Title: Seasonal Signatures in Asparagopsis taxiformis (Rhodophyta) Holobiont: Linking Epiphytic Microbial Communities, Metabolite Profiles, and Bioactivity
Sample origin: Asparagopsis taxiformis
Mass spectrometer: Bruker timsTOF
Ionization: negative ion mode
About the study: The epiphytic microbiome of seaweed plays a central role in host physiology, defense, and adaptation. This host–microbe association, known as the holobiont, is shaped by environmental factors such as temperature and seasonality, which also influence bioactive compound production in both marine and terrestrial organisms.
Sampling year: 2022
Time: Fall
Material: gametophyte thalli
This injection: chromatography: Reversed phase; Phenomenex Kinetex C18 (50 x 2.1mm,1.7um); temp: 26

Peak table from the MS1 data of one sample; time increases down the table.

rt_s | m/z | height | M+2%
397 | 448.708 | 4.3e4 | -
397 | 444.712 | 4.2e4 | -
397 | 384.691 | 3.8e4 | -
397 | 434.692 | 3.6e4 | -
397 | 430.696 | 3.6e4 | -
397 | 388.687 | 3.5e4 | -
397 | 418.661 | 1.9e4 | -
397 | 466.615 | 1.8e4 | -
397 | 468.613 | 1.6e4 | -
397 | 450.706 | 1.1e4 | -
397 | 442.714 | 1.1e4 | -
397 | 436.690 | 9.5e3 | -
397 | 464.617 | 9.2e3 | -
397 | 428.698 | 8.8e3 | -
397 | 382.693 | 8.6e3 | -
397 | 390.685 | 8.1e3 | -
397 | 470.611 | 7.9e3 | -
397 | 704.407 | 7.2e3 | -
397 | 702.410 | 6.0e3 | -
397 | 228.833 | 4.4e3 | -
397 | 276.820 | 4.2e3 | -
397 | 734.956 | 4.2e3 | -
399 | 445.187 | 6.6e4 | 5
399 | 420.659 | 2.1e4 | -
399 | 265.109 | 1.1e4 | -
399 | 425.159 | 8.0e3 | -
399 | 416.663 | 7.7e3 | -
399 | 465.093 | 7.6e3 | -
399 | 467.091 | 7.3e3 | -
399 | 145.051 | 6.9e3 | -
399 | 328.922 | 5.8e3 | -
399 | 431.172 | 5.6e3 | -
401 | 586.519 | 4.4e4 | -
401 | 584.521 | 3.3e4 | -
401 | 588.516 | 3.0e4 | -
401 | 582.523 | 1.4e4 | -
401 | 590.514 | 1.2e4 | -
401 | 214.835 | 8.2e3 | -
401 | 218.831 | 8.0e3 | -
401 | 506.592 | 4.8e3 | -
402 | 240.752 | 7.0e4 | -
402 | 238.754 | 6.9e4 | -
402 | 236.756 | 2.4e4 | -
402 | 424.668 | 2.4e4 | -
402 | 242.750 | 2.3e4 | -
402 | 426.666 | 1.4e4 | -
402 | 344.760 | 1.2e4 | -
402 | 346.758 | 1.2e4 | -
402 | 442.678 | 6.0e3 | -
402 | 634.504 | 4.8e3 | -
402 | 440.681 | 4.7e3 | -
402 | 342.762 | 4.5e3 | -
402 | 428.664 | 4.4e3 | -
402 | 444.677 | 3.9e3 | -
402 | 348.755 | 3.8e3 | -
404 | 632.507 | 5.1e3 | -
405 | 188.906 | 6.2e3 | -
405 | 291.200 | 5.2e3 | -
406 | 380.715 | 1.4e4 | -
406 | 228.814 | 8.0e3 | -
406 | 230.812 | 7.3e3 | -
406 | 226.831 | 3.9e3 | -
408 | 858.836 | 8.0e3 | -
408 | 512.685 | 3.9e3 | -
410 | 211.134 | 1.6e4 | -
410 | 167.144 | 4.2e3 | -
411 | 228.932 | 9.9e3 | -
412 | 594.965 | 4.3e3 | -
413 | 334.897 | 8.8e3 | -
414 | 311.169 | 9.8e3 | -
414 | 294.904 | 7.3e3 | -
416 | 332.729 | 5.3e3 | -
417 | 334.727 | 5.2e3 | -
417 | 714.414 | 3.8e3 | -
419 | 240.752 | 1.5e5 | -
419 | 238.754 | 1.5e5 | -
419 | 236.756 | 4.7e4 | -
419 | 242.750 | 4.3e4 | -
419 | 664.430 | 3.8e4 | -
419 | 666.428 | 3.6e4 | -
419 | 584.504 | 3.4e4 | -
419 | 424.668 | 2.5e4 | -
419 | 582.506 | 2.5e4 | -
419 | 586.502 | 2.5e4 | -
419 | 662.432 | 2.2e4 | -
419 | 668.426 | 2.1e4 | -
419 | 422.669 | 1.8e4 | -
419 | 216.833 | 1.5e4 | -
419 | 426.666 | 1.5e4 | -
419 | 580.508 | 1.1e4 | -
419 | 670.424 | 7.1e3 | -
419 | 660.433 | 7.1e3 | -
419 | 1170.012 | 5.6e3 | -
419 | 712.416 | 5.0e3 | -
419 | 428.664 | 4.2e3 | -
419 | 710.417 | 3.9e3 | -
421 | 750.906 | 6.2e3 | -
421 | 305.216 | 5.0e3 | -
422 | 400.869 | 6.1e3 | -
422 | 422.739 | 5.2e3 | -
422 | 466.648 | 5.2e3 | -
422 | 424.737 | 4.7e3 | -
423 | 188.940 | 2.0e4 | -
423 | 344.829 | 5.5e3 | -
424 | 199.171 | 1.8e4 | -
427 | 182.825 | 2.5e4 | -
427 | 180.827 | 1.3e4 | -
427 | 184.823 | 1.2e4 | -
428 | 470.725 | 1.1e4 | -
428 | 796.854 | 5.5e3 | -
428 | 794.856 | 5.0e3 | -
430 | 325.185 | 1.2e4 | -
431 | 714.930 | 4.2e3 | -
432 | 293.178 | 4.9e3 | -
437 | 384.673 | 2.5e4 | -
437 | 382.675 | 1.7e4 | -
437 | 386.671 | 1.6e4 | -
437 | 388.669 | 4.6e3 | -
437 | 380.677 | 4.2e3 | -
440 | 436.668 | 4.4e3 | -
443 | 339.201 | 9.8e3 | -
445 | 225.186 | 6.4e3 | -
450 | 160.843 | 1.5e4 | -
450 | 158.845 | 7.8e3 | -
450 | 162.841 | 7.3e3 | -
450 | 252.833 | 6.0e3 | -
452 | 213.186 | 6.8e3 | -
453 | 276.800 | 1.8e4 | -
454 | 280.828 | 1.8e4 | -
454 | 278.830 | 9.6e3 | -
454 | 282.827 | 8.7e3 | -
454 | 798.869 | 6.9e3 | -
454 | 796.872 | 6.6e3 | -
454 | 440.663 | 5.7e3 | -
454 | 438.665 | 4.3e3 | -
454 | 442.661 | 4.2e3 | -
455 | 716.945 | 1.4e4 | -
456 | 494.691 | 4.3e3 | -
458 | 473.283 | 8.7e3 | -
458 | 496.690 | 5.6e3 | -
458 | 498.688 | 3.9e3 | -
459 | 206.950 | 7.3e3 | -
459 | 297.244 | 4.2e3 | -
462 | 491.338 | 1.3e4 | 17
462 | 419.353 | 4.7e3 | -
464 | 876.802 | 4.3e3 | -
469 | 746.955 | 5.5e3 | -
471 | 826.881 | 8.0e3 | 99
472 | 233.155 | 7.0e3 | -
472 | 690.939 | 4.6e3 | -
472 | 688.940 | 4.0e3 | -
474 | 239.202 | 1.0e4 | -
479 | 255.233 | 4.5e4 | -
481 | 227.202 | 2.3e5 | 2
482 | 638.514 | 8.2e3 | -
482 | 636.517 | 6.1e3 | -
482 | 640.512 | 5.7e3 | -
485 | 840.826 | 1.2e4 | -
486 | 347.060 | 4.8e3 | -
488 | 250.145 | 7.0e3 | -
492 | 452.582 | 6.5e4 | -
492 | 450.584 | 6.2e4 | -
492 | 238.754 | 5.8e4 | -
492 | 240.752 | 5.6e4 | -
492 | 454.580 | 3.1e4 | -
492 | 448.586 | 3.1e4 | -
492 | 443.674 | 3.1e4 | -
492 | 216.833 | 2.8e4 | -
492 | 461.685 | 2.4e4 | -
492 | 441.676 | 2.1e4 | -
492 | 445.672 | 1.9e4 | -
492 | 236.756 | 1.8e4 | -
492 | 242.750 | 1.7e4 | -
492 | 459.686 | 1.6e4 | -
492 | 172.843 | 1.6e4 | -
492 | 463.683 | 1.5e4 | -
492 | 214.835 | 1.3e4 | -
492 | 218.831 | 1.2e4 | -
492 | 172.911 | 1.1e4 | -
492 | 375.294 | 9.8e3 | -
492 | 174.841 | 8.6e3 | -
492 | 519.392 | 8.3e3 | -
492 | 170.845 | 7.9e3 | -
492 | 489.190 | 6.4e3 | -
492 | 487.192 | 5.8e3 | -
492 | 286.740 | 5.3e3 | -
494 | 624.499 | 4.2e3 | -
496 | 732.895 | 4.4e3 | -
497 | 205.160 | 1.9e5 | 1
497 | 401.343 | 1.3e4 | -
497 | 473.328 | 8.1e3 | -
499 | 445.333 | 6.0e3 | -
499 | 301.161 | 4.5e3 | -
500 | 419.353 | 3.8e3 | -
501 | 253.218 | 1.5e5 | -
505 | 525.209 | 3.8e3 | -
507 | 229.160 | 8.2e3 | -
508 | 431.689 | 2.0e4 | -
508 | 429.691 | 1.4e4 | -
508 | 433.687 | 1.1e4 | -
